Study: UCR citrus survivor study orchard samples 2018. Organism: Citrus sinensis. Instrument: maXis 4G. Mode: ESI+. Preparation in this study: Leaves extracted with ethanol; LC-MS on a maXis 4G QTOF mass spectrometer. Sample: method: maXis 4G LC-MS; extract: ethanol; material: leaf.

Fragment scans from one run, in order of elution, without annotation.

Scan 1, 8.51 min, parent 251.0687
  251.070 ... 100
  195.066 ... 10
  211.005 ... 6
  226.120 ... 5
  228.056 ... 5
  230.064 ... 4
  249.064 ... 4
  175.946 ... 4
  206.034 ... 4
  229.089 ... 3
  85.107 ... 3
  168.982 ... 3
  182.910 ... 3
  107.049 ... 2

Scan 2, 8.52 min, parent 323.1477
  323.146 ... 100
  281.078 ... 85
  282.086 ... 15
  290.090 ... 9
  241.054 ... 9
  299.092 ... 9
  253.084 ... 8
  294.150 ... 7
  215.101 ... 7
  139.076 ... 7
  210.064 ... 6
  239.064 ... 6
  111.093 ... 6
  133.105 ... 6
  215.072 ... 5
  274.069 ... 5
  146.005 ... 5
  185.096 ... 5

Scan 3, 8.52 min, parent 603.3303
  345.240 ... 100
  349.142 ... 97
  281.076 ... 40
  243.173 ... 22
  125.058 ... 21
  81.031 ... 17
  386.110 ... 16
  229.087 ... 15
  163.147 ... 14
  491.651 ... 12
  491.141 ... 11
  346.250 ... 11
  280.132 ... 11
  184.118 ... 9
  446.207 ... 8
  371.117 ... 7
  432.184 ... 7
  460.222 ... 7

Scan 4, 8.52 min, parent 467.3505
  467.349 ... 100
  447.344 ... 13
  243.105 ... 8
  190.091 ... 7
  213.052 ... 7
  201.056 ... 7
  277.034 ... 7
  169.086 ... 6
  465.333 ... 6
  193.085 ... 6
  288.043 ... 6
  289.991 ... 6
  95.079 ... 6
  109.099 ... 6
  184.040 ... 6
  415.306 ... 5
  259.099 ... 5
  101.001 ... 5

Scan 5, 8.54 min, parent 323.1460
  323.148 ... 100
  281.080 ... 83
  297.115 ... 26
  321.241 ... 23
  259.096 ... 20
  239.068 ... 18
  299.089 ... 15
  282.080 ... 13
  300.912 ... 12
  155.085 ... 12
  275.056 ... 12
  281.157 ... 10
  298.091 ... 9
  272.076 ... 9
  271.098 ... 9
  225.091 ... 8
  321.148 ... 8
  300.088 ... 8

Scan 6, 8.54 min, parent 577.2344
  349.143 ... 100
  441.112 ... 36
  350.143 ... 34
  346.240 ... 32
  345.236 ... 22
  575.418 ... 14
  125.057 ... 12
  81.029 ... 10
  129.069 ... 8
  349.062 ... 7
  347.246 ... 7
  348.046 ... 7
  335.184 ... 7
  183.105 ... 6
  366.047 ... 6
  97.094 ... 6
  335.268 ... 6
  322.275 ... 6

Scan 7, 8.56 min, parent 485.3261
  485.325 ... 100
  259.097 ... 46
  187.037 ... 25
  483.251 ... 18
  369.107 ... 16
  189.053 ... 13
  436.138 ... 12
  229.088 ... 10
  243.108 ... 9
  482.372 ... 9
  213.054 ... 9
  357.151 ... 9
  260.096 ... 9
  462.213 ... 8
  441.497 ... 8
  337.267 ... 8
  367.249 ... 7
  264.071 ... 7

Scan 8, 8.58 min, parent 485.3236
  485.323 ... 100
  259.095 ... 42
  187.040 ... 27
  483.245 ... 26
  188.042 ... 11
  119.084 ... 10
  322.282 ... 10
  369.103 ... 10
  379.116 ... 9
  114.090 ... 8
  321.281 ... 8
  483.341 ... 8
  146.995 ... 7
  241.112 ... 7
  305.209 ... 7
  327.053 ... 7
  253.005 ... 7
  257.272 ... 7

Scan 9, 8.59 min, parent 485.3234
  485.324 ... 100
  259.098 ... 49
  483.251 ... 45
  321.280 ... 24
  187.036 ... 23
  229.087 ... 17
  124.936 ... 14
  381.113 ... 13
  371.100 ... 12
  98.121 ... 11
  465.296 ... 10
  465.345 ... 10
  482.370 ... 10
  125.094 ... 10
  379.128 ... 9
  455.063 ... 9
  209.077 ... 8
  373.678 ... 8

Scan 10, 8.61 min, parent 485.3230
  485.327 ... 100
  259.096 ... 75
  483.249 ... 51
  260.102 ... 29
  321.270 ... 27
  187.038 ... 26
  321.290 ... 26
  229.086 ... 23
  189.057 ... 23
  482.369 ... 21
  239.001 ... 13
  243.102 ... 12
  255.069 ... 12
  483.377 ... 12
  371.119 ... 11
  400.871 ... 10
  229.047 ... 10
  161.065 ... 10

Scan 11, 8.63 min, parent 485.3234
  482.370 ... 100
  485.320 ... 87
  483.245 ... 45
  259.100 ... 33
  229.087 ... 29
  374.258 ... 24
  374.756 ... 24
  187.039 ... 23
  321.282 ... 20
  483.335 ... 18
  213.054 ... 16
  230.088 ... 15
  131.004 ... 15
  229.048 ... 14
  483.369 ... 14
  311.158 ... 13
  265.087 ... 11
  319.197 ... 11

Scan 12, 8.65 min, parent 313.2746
  313.275 ... 100
  230.088 ... 22
  311.160 ... 21
  229.086 ... 19
  311.133 ... 18
  198.056 ... 14
  131.002 ... 14
  311.188 ... 11
  263.235 ... 11
  82.026 ... 10
  168.042 ... 10
  100.992 ... 9
  122.956 ... 9
  267.140 ... 9
  283.127 ... 9
  95.089 ... 9
  111.118 ... 9
  135.117 ... 8

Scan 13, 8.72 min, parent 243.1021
  243.103 ... 100
  189.054 ... 73
  131.050 ... 41
  187.038 ... 32
  201.054 ... 13
  159.045 ... 12
  175.041 ... 10
  185.060 ... 10
  190.057 ... 7
  213.091 ... 7
  211.076 ... 6
  173.061 ... 6
  213.055 ... 6
  212.088 ... 6
  155.086 ... 6
  188.069 ... 5
  171.041 ... 5
  155.060 ... 5

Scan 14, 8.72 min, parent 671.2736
  671.274 ... 100
  597.232 ... 95
  349.140 ... 80
  599.238 ... 58
  669.296 ... 42
  598.239 ... 32
  496.180 ... 26
  623.250 ... 25
  453.148 ... 20
  441.195 ... 19
  482.182 ... 19
  570.243 ... 19
  481.155 ... 18
  346.252 ... 18
  469.165 ... 18
  281.125 ... 16
  454.156 ... 16
  467.157 ... 15

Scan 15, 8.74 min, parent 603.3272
  345.241 ... 100
  349.141 ... 87
  377.264 ... 47
  350.151 ... 33
  243.173 ... 33
  81.029 ... 22
  346.245 ... 19
  547.237 ... 17
  378.268 ... 17
  557.243 ... 16
  600.428 ... 16
  244.173 ... 15
  181.124 ... 13
  213.049 ... 12
  350.186 ... 12
  125.054 ... 12
  317.209 ... 11
  159.037 ... 11

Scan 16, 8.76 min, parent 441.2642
  183.042 ... 100
  313.275 ... 91
  441.263 ... 65
  155.010 ... 25
  337.203 ... 24
  127.015 ... 18
  98.983 ... 14
  319.196 ... 14
  201.052 ... 14
  421.274 ... 11
  273.076 ... 11
  314.276 ... 11
  393.230 ... 9
  439.249 ... 8
  338.203 ... 8
  315.281 ... 6
  377.268 ... 5
  123.042 ... 5

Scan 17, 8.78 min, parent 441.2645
  183.042 ... 100
  313.274 ... 96
  441.265 ... 91
  337.203 ... 35
  155.010 ... 35
  314.278 ... 27
  421.269 ... 20
  273.074 ... 13
  393.232 ... 13
  127.014 ... 12
  319.194 ... 12
  137.058 ... 10
  338.208 ... 9
  201.053 ... 9
  439.239 ... 8
  98.983 ... 8
  109.102 ... 7
  184.046 ... 6

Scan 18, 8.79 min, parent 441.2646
  313.274 ... 100
  183.042 ... 82
  441.266 ... 82
  155.010 ... 29
  314.279 ... 25
  337.206 ... 21
  421.270 ... 18
  95.086 ... 12
  201.053 ... 11
  184.045 ... 10
  273.078 ... 10
  98.984 ... 9
  393.234 ... 7
  319.196 ... 6
  137.056 ... 5
  127.015 ... 5
  439.124 ... 5
  223.099 ... 4

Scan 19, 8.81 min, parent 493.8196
  493.819 ... 100
  366.739 ... 8
  423.284 ... 6
  310.195 ... 5
  265.083 ... 5
  251.070 ... 4
  267.100 ... 4
  479.824 ... 4
  491.332 ... 3
  480.338 ... 3
  367.242 ... 3
  317.206 ... 3
  140.068 ... 2
  337.200 ... 2
  484.812 ... 2
  393.224 ... 2
  386.117 ... 2
  243.153 ... 2

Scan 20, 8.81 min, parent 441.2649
  313.275 ... 100
  183.042 ... 46
  155.011 ... 25
  441.265 ... 22
  421.274 ... 15
  314.279 ... 13
  201.055 ... 8
  127.016 ... 7
  98.983 ... 6
  422.277 ... 4

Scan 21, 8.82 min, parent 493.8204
  493.820 ... 100
  366.737 ... 6
  265.081 ... 5
  317.204 ... 4
  479.828 ... 3
  251.071 ... 3
  267.104 ... 3
  423.778 ... 3
  423.284 ... 3
  367.236 ... 2
  389.250 ... 2
  310.194 ... 2
  266.089 ... 2
  437.273 ... 2
  484.814 ... 2
  480.822 ... 2
  345.722 ... 2
  451.310 ... 2

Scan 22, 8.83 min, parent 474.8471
  86.098 ... 100
  251.070 ... 95
  245.117 ... 47
  229.089 ... 40
  227.176 ... 25
  439.353 ... 21
  213.161 ... 16
  189.054 ... 16
  383.267 ... 15
  197.070 ... 14
  230.084 ... 13
  269.078 ... 13
  349.150 ... 13
  369.112 ... 13
  453.163 ... 13
  221.171 ... 12
  137.133 ... 12
  140.081 ... 12

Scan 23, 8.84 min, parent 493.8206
  493.820 ... 100
  265.085 ... 19
  266.088 ... 8
  423.277 ... 8
  310.198 ... 7
  373.750 ... 6
  491.317 ... 5
  251.069 ... 5
  267.095 ... 5
  428.274 ... 5
  423.786 ... 4
  296.715 ... 4
  315.235 ... 4
  402.331 ... 3
  380.243 ... 3
  274.176 ... 3
  387.751 ... 3
  294.692 ... 3

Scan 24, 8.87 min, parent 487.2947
  263.047 ... 100
  375.171 ... 98
  431.236 ... 86
  319.112 ... 72
  148.996 ... 64
  485.320 ... 54
  259.096 ... 38
  376.174 ... 30
  432.247 ... 30
  187.037 ... 29
  339.291 ... 28
  320.119 ... 28
  109.100 ... 26
  264.053 ... 25
  469.330 ... 16
  189.057 ... 14
  321.279 ... 13
  211.098 ... 13

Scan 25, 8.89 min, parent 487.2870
  487.281 ... 100
  148.997 ... 37
  375.171 ... 25
  431.234 ... 24
  339.290 ... 14
  259.094 ... 14
  319.109 ... 13
  485.329 ... 11
  263.048 ... 10
  229.088 ... 7
  340.290 ... 7
  121.102 ... 6
  376.175 ... 5
  167.005 ... 5
  432.237 ... 4
  419.198 ... 4
  177.159 ... 4
  469.329 ... 4

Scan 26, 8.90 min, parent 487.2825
  487.281 ... 100
  148.997 ... 25
  431.234 ... 22
  263.048 ... 22
  375.173 ... 21
  259.098 ... 18
  339.293 ... 14
  319.110 ... 13
  432.229 ... 9
  340.290 ... 8
  97.102 ... 6
  213.054 ... 6
  121.101 ... 5
  321.273 ... 5
  485.314 ... 5
  243.097 ... 4
  229.083 ... 4
  320.109 ... 4

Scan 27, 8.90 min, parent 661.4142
  661.410 ... 100
  589.363 ... 19
  403.188 ... 18
  452.281 ... 9
  598.248 ... 9
  462.256 ... 8
  476.275 ... 8
  222.105 ... 8
  658.261 ... 7
  335.126 ... 7
  363.190 ... 7
  238.090 ... 6
  599.236 ... 6
  455.993 ... 6
  419.135 ... 5
  659.268 ... 5
  123.046 ... 5
  477.111 ... 5

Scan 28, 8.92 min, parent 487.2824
  487.283 ... 100
  148.998 ... 23
  339.290 ... 20
  259.098 ... 13
  431.232 ... 11
  319.108 ... 6
  229.086 ... 6
  485.318 ... 5
  375.176 ... 5
  263.047 ... 4
  167.009 ... 4
  187.035 ... 4
  182.976 ... 3
  265.251 ... 3
  309.076 ... 3
  121.100 ... 3
  485.274 ... 3
  320.116 ... 3

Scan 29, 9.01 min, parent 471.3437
  471.344 ... 100
  229.079 ... 15
  95.088 ... 11
  243.102 ... 9
  469.317 ... 9
  469.355 ... 9
  219.170 ... 9
  121.066 ... 8
  187.151 ... 8
  281.137 ... 8
  181.119 ... 7
  411.291 ... 7
  321.283 ... 7
  455.352 ... 7
  147.119 ... 6
  358.706 ... 6
  349.232 ... 6
  174.065 ... 6

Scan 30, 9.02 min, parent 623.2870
  550.260 ... 100
  623.289 ... 73
  579.299 ... 51
  551.261 ... 38
  477.231 ... 33
  580.301 ... 29
  489.228 ... 17
  475.211 ... 14
  462.205 ... 12
  476.220 ... 9
  478.230 ... 8
  521.231 ... 7
  504.248 ... 6
  463.222 ... 6
  203.180 ... 6
  565.276 ... 6
  461.230 ... 6
  433.198 ... 5

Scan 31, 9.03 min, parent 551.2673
  551.267 ... 100
  549.249 ... 23
  435.212 ... 17
  361.092 ... 11
  281.076 ... 11
  533.277 ... 10
  327.159 ... 10
  486.111 ... 8
  445.201 ... 7
  224.094 ... 7
  401.135 ... 7
  534.255 ... 7
  549.403 ... 7
  441.497 ... 6
  446.206 ... 6
  450.199 ... 6
  463.221 ... 6
  434.175 ... 6

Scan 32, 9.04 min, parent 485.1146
  485.116 ... 100
  229.087 ... 27
  259.095 ... 26
  149.000 ... 24
  483.369 ... 15
  451.360 ... 12
  483.258 ... 12
  482.371 ... 11
  81.071 ... 9
  468.264 ... 9
  469.412 ... 9
  298.088 ... 8
  266.076 ... 8
  243.105 ... 8
  378.103 ... 7
  482.307 ... 6
  413.317 ... 6
  339.283 ... 6

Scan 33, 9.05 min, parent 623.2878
  550.261 ... 100
  623.289 ... 67
  489.227 ... 40
  477.238 ... 39
  551.259 ... 39
  579.302 ... 25
  421.230 ... 24
  478.236 ... 22
  563.347 ... 22
  475.233 ... 21
  490.239 ... 18
  580.307 ... 17
  401.121 ... 17
  493.224 ... 15
  163.143 ... 14
  462.204 ... 14
  433.312 ... 13
  552.276 ... 13

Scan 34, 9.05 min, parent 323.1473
  323.146 ... 100
  281.080 ... 74
  282.078 ... 20
  297.118 ... 17
  239.069 ... 16
  271.095 ... 16
  290.082 ... 15
  227.066 ... 14
  299.088 ... 13
  285.113 ... 12
  155.085 ... 10
  321.110 ... 10
  213.054 ... 10
  183.071 ... 9
  154.085 ... 9
  160.040 ... 8
  291.161 ... 8
  319.043 ... 8

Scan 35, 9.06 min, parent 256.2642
  256.264 ... 100
  229.050 ... 29
  205.050 ... 8
  227.072 ... 8
  217.050 ... 7
  88.074 ... 4
  202.089 ... 3
  244.071 ... 3
  231.058 ... 3
  189.053 ... 2
  201.053 ... 2
  217.082 ... 2
  177.054 ... 2
  213.069 ... 2
  215.072 ... 2
  85.066 ... 2
  198.061 ... 2
  102.092 ... 1

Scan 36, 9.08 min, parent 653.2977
  653.301 ... 100
  635.290 ... 31
  584.297 ... 20
  575.257 ... 19
  612.288 ... 18
  579.259 ... 17
  611.280 ... 16
  576.263 ... 15
  583.293 ... 15
  425.211 ... 11
  603.250 ... 11
  625.307 ... 11
  447.216 ... 10
  487.225 ... 10
  535.226 ... 10
  585.281 ... 9
  651.309 ... 9
  586.317 ... 8

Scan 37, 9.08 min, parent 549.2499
  549.248 ... 100
  521.262 ... 21
  433.208 ... 10
  522.259 ... 9
  422.248 ... 8
  547.306 ... 7
  406.210 ... 6
  421.239 ... 5
  419.222 ... 5
  503.240 ... 5
  403.188 ... 4
  405.207 ... 4
  391.198 ... 4
  419.183 ... 4
  493.258 ... 4
  321.139 ... 4
  506.238 ... 4
  450.234 ... 4

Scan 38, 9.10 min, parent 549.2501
  549.250 ... 100
  493.265 ... 17
  461.191 ... 16
  521.254 ... 14
  434.202 ... 10
  391.204 ... 8
  475.210 ... 8
  522.258 ... 8
  99.044 ... 8
  389.186 ... 8
  447.229 ... 8
  499.197 ... 8
  419.183 ... 7
  314.283 ... 7
  510.922 ... 7
  253.106 ... 7
  97.102 ... 6
  179.101 ... 6

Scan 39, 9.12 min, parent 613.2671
  613.267 ... 100
  571.252 ... 27
  572.258 ... 19
  570.255 ... 19
  527.264 ... 17
  569.277 ... 10
  512.238 ... 10
  484.246 ... 9
  510.254 ... 8
  455.248 ... 7
  440.218 ... 7
  436.224 ... 7
  412.225 ... 7
  482.223 ... 6
  483.233 ... 6
  424.193 ... 6
  469.219 ... 6
  411.220 ... 6

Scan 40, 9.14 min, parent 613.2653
  613.267 ... 100
  571.246 ... 38
  572.255 ... 21
  498.225 ... 13
  437.200 ... 13
  610.270 ... 11
  439.219 ... 10
  259.098 ... 9
  410.215 ... 9
  537.246 ... 9
  440.219 ... 9
  107.084 ... 9
  484.249 ... 8
  610.459 ... 8
  469.214 ... 8
  224.030 ... 8
  353.195 ... 8
  455.213 ... 7

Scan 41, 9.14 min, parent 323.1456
  323.148 ... 100
  281.080 ... 52
  241.052 ... 23
  299.087 ... 19
  225.088 ... 15
  282.080 ... 14
  213.055 ... 9
  255.060 ... 8
  321.143 ... 8
  302.230 ... 7
  297.121 ... 7
  302.140 ... 7
  217.049 ... 6
  211.081 ... 6
  277.107 ... 6
  304.107 ... 6
  294.089 ... 5
  307.087 ... 5

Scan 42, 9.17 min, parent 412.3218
  412.324 ... 100
  152.106 ... 54
  121.064 ... 40
  410.298 ... 16
  121.101 ... 14
  296.081 ... 10
  342.262 ... 9
  95.088 ... 8
  280.082 ... 8
  333.088 ... 8
  205.121 ... 8
  370.316 ... 8
  230.096 ... 7
  137.127 ... 6
  139.152 ... 6
  276.199 ... 6
  344.183 ... 6
  164.148 ... 6

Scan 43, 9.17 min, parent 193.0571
  161.036 ... 100
  152.029 ... 88
  170.042 ... 84
  179.048 ... 53
  178.057 ... 44
  150.033 ... 41
  150.012 ... 35
  165.994 ... 35
  133.956 ... 31
  187.058 ... 31
  133.066 ... 30
  134.020 ... 30
  141.017 ... 30
  171.064 ... 30
  107.049 ... 29
  84.934 ... 28
  120.082 ... 27
  128.060 ... 26

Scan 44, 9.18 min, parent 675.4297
  675.430 ... 100
  349.143 ... 79
  673.274 ... 32
  551.207 ... 30
  377.206 ... 14
  490.289 ... 13
  222.109 ... 13
  345.237 ... 13
  603.372 ... 12
  576.850 ... 9
  632.275 ... 9
  552.210 ... 8
  441.209 ... 8
  350.141 ... 8
  355.209 ... 7
  671.220 ... 7
  120.087 ... 7
  123.118 ... 7

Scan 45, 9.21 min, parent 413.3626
  413.359 ... 100
  152.106 ... 30
  121.065 ... 27
  411.101 ... 26
  331.216 ... 26
  313.203 ... 22
  411.282 ... 21
  83.088 ... 19
  295.194 ... 18
  151.076 ... 14
  81.072 ... 13
  401.105 ... 13
  272.047 ... 11
  187.074 ... 11
  135.115 ... 11
  229.089 ... 10
  235.177 ... 9
  411.327 ... 9

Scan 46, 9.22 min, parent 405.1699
  405.172 ... 100
  219.065 ... 77
  220.068 ... 15
  335.129 ... 7
  403.187 ... 6
  385.264 ... 4
  269.114 ... 3

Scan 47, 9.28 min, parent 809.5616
  809.557 ... 100
  479.357 ... 5
  807.400 ... 5
  567.257 ... 4
  580.315 ... 4
  349.134 ... 4
  806.764 ... 4
  562.285 ... 4
  221.112 ... 3
  333.077 ... 3
  481.359 ... 3
  608.256 ... 3
  806.623 ... 3
  264.136 ... 3
  325.229 ... 3
  337.213 ... 3
  541.184 ... 3
  309.166 ... 3

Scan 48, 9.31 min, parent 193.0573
  143.027 ... 100
  135.044 ... 70
  152.031 ... 69
  178.056 ... 46
  161.033 ... 45
  170.029 ... 41
  193.053 ... 39
  150.033 ... 36
  166.965 ... 36
  134.018 ... 35
  134.960 ... 32
  179.048 ... 31
  190.063 ... 28
  175.109 ... 17
  143.059 ... 11

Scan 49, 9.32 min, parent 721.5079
  721.508 ... 100
  477.331 ... 2
  479.349 ... 1
  281.176 ... 1
  541.396 ... 1
  210.069 ... 1
  439.193 ... 1
  718.550 ... 1
  373.192 ... 1
  283.695 ... 1
  335.258 ... 1
  118.103 ... 1
  707.201 ... 1
  127.110 ... 1
  321.216 ... 1
  475.225 ... 1
  686.166 ... 1
  503.572 ... 1

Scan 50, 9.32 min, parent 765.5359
  765.536 ... 100
  270.056 ... 10
  355.244 ... 9
  408.928 ... 8
  619.499 ... 8
  281.077 ... 8
  563.316 ... 8
  269.103 ... 7
  383.255 ... 7
  167.112 ... 7
  603.518 ... 7
  649.273 ... 7
  229.156 ... 7
  281.104 ... 7
  195.062 ... 6
  377.150 ... 6
  507.309 ... 6
  117.959 ... 6

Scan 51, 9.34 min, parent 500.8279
  500.828 ... 100
  486.832 ... 7
  373.744 ... 6
  430.285 ... 5
  317.200 ... 3
  374.247 ... 3
  317.703 ... 3
  302.692 ... 2
  430.798 ... 2
  168.099 ... 2
  436.282 ... 2
  265.132 ... 2
  297.698 ... 2
  350.215 ... 2
  259.102 ... 1
  255.152 ... 1
  487.317 ... 1
  387.243 ... 1

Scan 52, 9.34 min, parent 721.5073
  721.507 ... 100
  428.216 ... 4
  339.216 ... 4
  719.482 ... 4
  719.306 ... 3
  719.419 ... 3
  115.072 ... 3
  388.142 ... 3
  427.246 ... 3
  479.348 ... 3
  495.374 ... 3
  109.104 ... 3
  251.066 ... 3
  230.154 ... 3
  318.190 ... 3
  688.308 ... 3
  419.339 ... 3
  579.744 ... 3

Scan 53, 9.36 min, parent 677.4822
  677.482 ... 100
  500.829 ... 25
  501.333 ... 13
  501.831 ... 8
  373.744 ... 2
  374.251 ... 2
  511.325 ... 2
  361.277 ... 2
  505.277 ... 1
  245.113 ... 1
  251.143 ... 1
  307.098 ... 1
  345.237 ... 1
  290.199 ... 1
  269.021 ... 1
  524.247 ... 1
  257.130 ... 1
  524.772 ... 1

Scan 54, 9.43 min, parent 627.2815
  627.288 ... 100
  585.273 ... 83
  625.261 ... 39
  325.226 ... 31
  349.135 ... 30
  368.204 ... 27
  483.235 ... 25
  223.097 ... 24
  345.252 ... 24
  512.240 ... 22
  608.284 ... 22
  586.275 ... 21
  625.404 ... 20
  229.084 ... 19
  325.197 ... 19
  403.206 ... 19
  305.047 ... 18
  337.167 ... 18

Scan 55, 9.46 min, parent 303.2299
  303.231 ... 100
  245.118 ... 23
  290.084 ... 14
  290.295 ... 10
  187.037 ... 10
  248.874 ... 8
  272.169 ... 8
  283.686 ... 8
  231.089 ... 7
  81.026 ... 7
  246.117 ... 7
  247.025 ... 7
  176.146 ... 7
  281.061 ... 7
  135.079 ... 6
  201.977 ... 6
  247.246 ... 6
  257.037 ... 6

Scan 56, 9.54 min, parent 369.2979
  369.300 ... 100
  237.130 ... 11
  147.115 ... 9
  367.179 ... 8
  367.204 ... 7
  248.141 ... 6
  181.086 ... 6
  257.224 ... 6
  177.063 ... 5
  223.061 ... 5
  139.072 ... 5
  96.087 ... 4
  116.983 ... 4
  151.006 ... 4
  200.246 ... 4
  349.167 ... 4
  303.049 ... 4
  109.102 ... 4

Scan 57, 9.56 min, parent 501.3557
  501.354 ... 100
  259.098 ... 36
  499.337 ... 10
  457.362 ... 8
  122.101 ... 7
  429.282 ... 7
  467.425 ... 7
  379.116 ... 7
  463.764 ... 7
  157.067 ... 6
  137.058 ... 6
  303.114 ... 6
  337.658 ... 6
  399.174 ... 6
  215.060 ... 5
  123.120 ... 5
  201.095 ... 5
  154.940 ... 5

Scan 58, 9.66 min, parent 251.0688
  251.069 ... 100
  173.060 ... 17
  210.923 ... 14
  195.063 ... 13
  105.034 ... 10
  215.181 ... 10
  147.112 ... 10
  165.049 ... 9
  145.960 ... 7
  204.035 ... 6
  145.101 ... 5

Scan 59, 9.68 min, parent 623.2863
  623.290 ... 100
  550.261 ... 96
  579.290 ... 64
  566.247 ... 45
  477.223 ... 44
  551.260 ... 43
  465.226 ... 35
  621.261 ... 29
  407.230 ... 24
  449.236 ... 23
  577.239 ... 20
  580.316 ... 20
  461.198 ... 19
  489.230 ... 17
  536.231 ... 17
  531.248 ... 16
  561.294 ... 16
  447.222 ... 16

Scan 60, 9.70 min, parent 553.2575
  553.258 ... 100
  419.174 ... 2
  345.060 ... 2
  550.258 ... 2
  119.086 ... 2
  121.100 ... 2
  288.086 ... 2
  406.172 ... 2
  439.198 ... 2
  516.301 ... 1
  136.080 ... 1
  221.117 ... 1
  349.139 ... 1
  265.105 ... 1
  335.145 ... 1
  125.020 ... 1
  127.033 ... 1
  513.926 ... 1
